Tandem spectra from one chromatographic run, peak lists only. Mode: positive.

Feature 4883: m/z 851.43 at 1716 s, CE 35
m_z <- c(832.69, 806.60, 598.95, 493.94, 493.01, 492.14, 476.15, 475.22, 474.00, 458.03, 457.10, 362.00, 310.03, 309.05)
intensity <- c(51, 57, 29, 44, 86, 33, 67, 100, 35, 32, 63, 32, 41, 33)

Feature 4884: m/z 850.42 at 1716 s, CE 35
m_z <- c(832.41, 831.50, 805.74, 804.93, 521.72, 510.22, 492.89, 475.14, 474.15, 473.14, 457.45, 368.18, 326.22, 281.18)
intensity <- c(25, 32, 37, 39, 18, 27, 100, 35, 44, 18, 28, 27, 29, 17)

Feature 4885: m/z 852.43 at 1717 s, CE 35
m_z <- c(835.48, 808.76, 531.38, 496.09, 494.96, 478.16, 477.40, 476.69, 460.18, 459.21, 345.07, 327.05, 293.24, 257.08)
intensity <- c(54, 100, 54, 76, 97, 74, 67, 100, 53, 54, 46, 67, 34, 39)

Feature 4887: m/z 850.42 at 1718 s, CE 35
m_z <- c(495.09, 494.14, 493.11, 492.14, 477.22, 476.12, 475.10, 459.22, 458.10, 362.96, 361.96, 352.20, 345.01, 311.12)
intensity <- c(31, 52, 85, 37, 62, 85, 100, 34, 47, 34, 48, 35, 40, 45)

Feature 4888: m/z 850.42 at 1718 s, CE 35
m_z <- c(833.65, 832.74, 806.52, 805.38, 494.04, 493.09, 492.01, 476.14, 475.07, 458.35, 457.50, 362.22, 326.43, 310.27)
intensity <- c(21, 22, 39, 23, 33, 49, 25, 76, 100, 34, 39, 24, 22, 25)

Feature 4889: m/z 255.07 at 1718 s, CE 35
m_z <- c(242.08, 240.30, 239.09, 229.16, 228.22, 215.23, 189.19, 188.23, 171.22, 170.10, 145.09, 140.08, 139.05, 119.10)
intensity <- c(12, 29, 90, 40, 13, 19, 14, 22, 13, 15, 72, 55, 100, 27)

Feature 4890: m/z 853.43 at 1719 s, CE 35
m_z <- c(835.43, 808.44, 807.44, 531.45, 521.57, 495.74, 494.69, 493.48, 478.24, 477.33, 460.23, 459.59, 363.95, 362.76)
intensity <- c(100, 64, 48, 65, 64, 85, 57, 56, 48, 62, 93, 36, 47, 50)

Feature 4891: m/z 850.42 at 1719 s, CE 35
m_z <- c(832.93, 832.23, 831.53, 805.56, 804.38, 510.63, 492.54, 491.29, 490.32, 475.00, 474.16, 457.09, 456.39, 361.12)
intensity <- c(26, 21, 27, 92, 31, 28, 44, 26, 19, 100, 37, 44, 20, 18)

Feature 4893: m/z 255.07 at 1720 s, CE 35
m_z <- c(240.26, 239.12, 238.17, 235.80, 230.27, 229.09, 214.96, 211.14, 145.06, 141.13, 140.11, 139.04, 138.05, 118.99)
intensity <- c(22, 100, 54, 25, 33, 29, 39, 19, 55, 29, 54, 55, 33, 30)

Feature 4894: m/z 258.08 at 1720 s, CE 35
m_z <- c(258.18, 243.35, 241.21, 240.16, 231.09, 230.17, 229.16, 216.41, 212.22, 188.16, 145.05, 141.05, 140.00, 119.00)
intensity <- c(100, 7, 6, 24, 6, 14, 6, 7, 5, 6, 29, 20, 40, 13)

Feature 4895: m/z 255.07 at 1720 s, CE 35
m_z <- c(241.18, 238.29, 228.19, 227.21, 215.08, 214.25, 200.23, 188.07, 170.18, 169.03, 145.11, 139.03, 137.88, 119.07)
intensity <- c(23, 44, 35, 13, 36, 21, 23, 25, 20, 12, 39, 84, 100, 27)

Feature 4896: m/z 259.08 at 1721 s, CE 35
m_z <- c(259.13, 242.11, 240.97, 231.24, 230.15, 217.23, 213.06, 190.25, 189.20, 145.11, 142.08, 141.03, 140.04, 119.04)
intensity <- c(100, 8, 38, 15, 9, 10, 8, 6, 7, 20, 11, 45, 13, 12)

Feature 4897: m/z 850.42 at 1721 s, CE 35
m_z <- c(834.43, 807.36, 790.84, 600.97, 523.48, 495.10, 493.31, 477.19, 459.12, 458.34, 362.86, 362.03, 310.43, 282.16)
intensity <- c(100, 49, 31, 44, 68, 59, 31, 61, 54, 31, 41, 35, 35, 41)

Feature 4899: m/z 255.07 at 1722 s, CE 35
m_z <- c(241.15, 240.22, 239.24, 238.17, 235.66, 229.17, 216.11, 215.03, 145.03, 141.11, 139.98, 139.14, 137.97, 118.99)
intensity <- c(16, 18, 100, 37, 21, 14, 17, 40, 28, 17, 24, 28, 21, 19)

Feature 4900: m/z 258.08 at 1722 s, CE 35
m_z <- c(258.09, 241.09, 240.22, 239.19, 230.22, 229.20, 216.20, 213.21, 189.19, 145.11, 141.03, 140.10, 139.15, 119.08)
intensity <- c(100, 7, 33, 9, 14, 9, 6, 7, 7, 17, 24, 45, 8, 11)

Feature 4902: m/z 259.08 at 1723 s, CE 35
m_z <- c(259.08, 241.16, 240.50, 231.23, 230.10, 218.11, 217.24, 213.27, 147.12, 144.95, 142.15, 141.09, 140.05, 119.10)
intensity <- c(100, 46, 8, 18, 14, 9, 10, 11, 10, 15, 10, 35, 8, 9)

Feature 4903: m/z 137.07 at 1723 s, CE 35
m_z <- c(120.02, 119.00, 95.03, 90.00)
intensity <- c(7, 4, 5, 100)

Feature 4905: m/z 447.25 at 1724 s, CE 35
m_z <- c(431.26, 430.49, 375.95, 374.94, 358.04, 357.03, 324.06, 323.10, 283.05, 282.09, 256.03, 255.07, 254.13, 253.13)
intensity <- c(26, 22, 49, 41, 100, 87, 30, 22, 39, 45, 58, 70, 35, 28)

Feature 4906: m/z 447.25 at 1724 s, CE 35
m_z <- c(430.50, 385.16, 374.97, 374.26, 367.23, 360.22, 357.12, 356.34, 323.01, 305.13, 282.13, 281.27, 255.09, 252.91)
intensity <- c(52, 21, 45, 23, 23, 34, 100, 43, 40, 21, 40, 25, 94, 41)

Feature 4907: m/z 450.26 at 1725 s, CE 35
m_z <- c(432.96, 432.34, 392.28, 377.04, 362.25, 358.98, 358.29, 325.13, 311.30, 284.09, 283.33, 257.09, 256.30, 255.09)
intensity <- c(15, 21, 36, 47, 29, 100, 18, 30, 17, 33, 24, 60, 21, 28)

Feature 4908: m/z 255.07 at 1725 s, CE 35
m_z <- c(242.26, 241.34, 240.22, 239.11, 229.25, 228.24, 227.13, 215.26, 201.17, 187.21, 145.10, 140.09, 139.08, 119.04)
intensity <- c(8, 7, 15, 100, 12, 8, 7, 8, 10, 24, 21, 17, 31, 7)

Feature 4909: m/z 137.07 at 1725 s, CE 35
m_z <- c(119.97, 118.88, 95.05, 89.96)
intensity <- c(7, 5, 6, 100)

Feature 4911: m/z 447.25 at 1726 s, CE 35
m_z <- c(430.82, 375.88, 374.99, 361.20, 358.05, 357.15, 356.50, 324.05, 323.08, 283.00, 282.11, 256.04, 255.07, 254.25)
intensity <- c(29, 47, 54, 25, 100, 79, 44, 28, 29, 41, 42, 69, 71, 50)

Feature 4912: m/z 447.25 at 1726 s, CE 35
m_z <- c(430.60, 375.08, 374.08, 360.16, 356.99, 356.23, 339.14, 322.95, 305.14, 300.11, 281.96, 254.96, 254.19, 253.05)
intensity <- c(29, 48, 14, 25, 100, 20, 16, 33, 13, 19, 50, 61, 16, 36)

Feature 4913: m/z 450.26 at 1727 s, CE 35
m_z <- c(432.70, 392.27, 377.05, 362.13, 358.99, 358.28, 324.98, 319.11, 302.13, 284.05, 283.28, 257.11, 256.16, 255.09)
intensity <- c(21, 30, 47, 47, 100, 21, 32, 27, 17, 33, 24, 62, 19, 29)

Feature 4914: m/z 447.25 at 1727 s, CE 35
m_z <- c(429.83, 374.04, 359.14, 355.96, 355.09, 322.10, 303.91, 299.16, 281.08, 280.24, 254.07, 253.28, 252.21, 236.17)
intensity <- c(17, 50, 23, 100, 22, 29, 12, 15, 30, 16, 69, 17, 33, 17)

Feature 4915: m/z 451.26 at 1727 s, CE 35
m_z <- c(393.23, 377.88, 363.35, 360.13, 359.30, 326.15, 320.06, 319.23, 290.99, 285.00, 258.07, 257.23, 256.17, 217.15)
intensity <- c(100, 53, 52, 82, 35, 24, 54, 28, 45, 38, 71, 29, 27, 31)

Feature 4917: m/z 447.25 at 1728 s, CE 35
m_z <- c(375.96, 375.02, 361.16, 357.96, 356.93, 356.11, 324.04, 323.02, 283.07, 282.07, 256.03, 255.13, 254.23, 253.18)
intensity <- c(50, 41, 20, 100, 87, 23, 29, 31, 40, 38, 64, 70, 43, 21)

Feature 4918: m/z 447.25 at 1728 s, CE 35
m_z <- c(430.67, 375.02, 360.17, 356.90, 339.19, 323.11, 317.01, 300.07, 281.98, 281.26, 255.24, 254.59, 253.06, 237.15)
intensity <- c(26, 56, 25, 100, 13, 21, 10, 15, 32, 15, 39, 23, 25, 10)

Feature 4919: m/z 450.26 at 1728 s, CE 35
m_z <- c(432.52, 392.34, 376.97, 362.11, 359.04, 358.35, 325.12, 318.42, 302.22, 290.22, 284.09, 257.14, 256.25, 255.21)
intensity <- c(27, 47, 51, 47, 100, 36, 35, 19, 19, 19, 52, 78, 28, 36)

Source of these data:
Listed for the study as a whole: Medicago truncatula, blank sample
Acquired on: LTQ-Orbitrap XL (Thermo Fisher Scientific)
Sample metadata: tissue: shoot; cultivar: Jemalong A17; organism: Medicago truncatula
Study: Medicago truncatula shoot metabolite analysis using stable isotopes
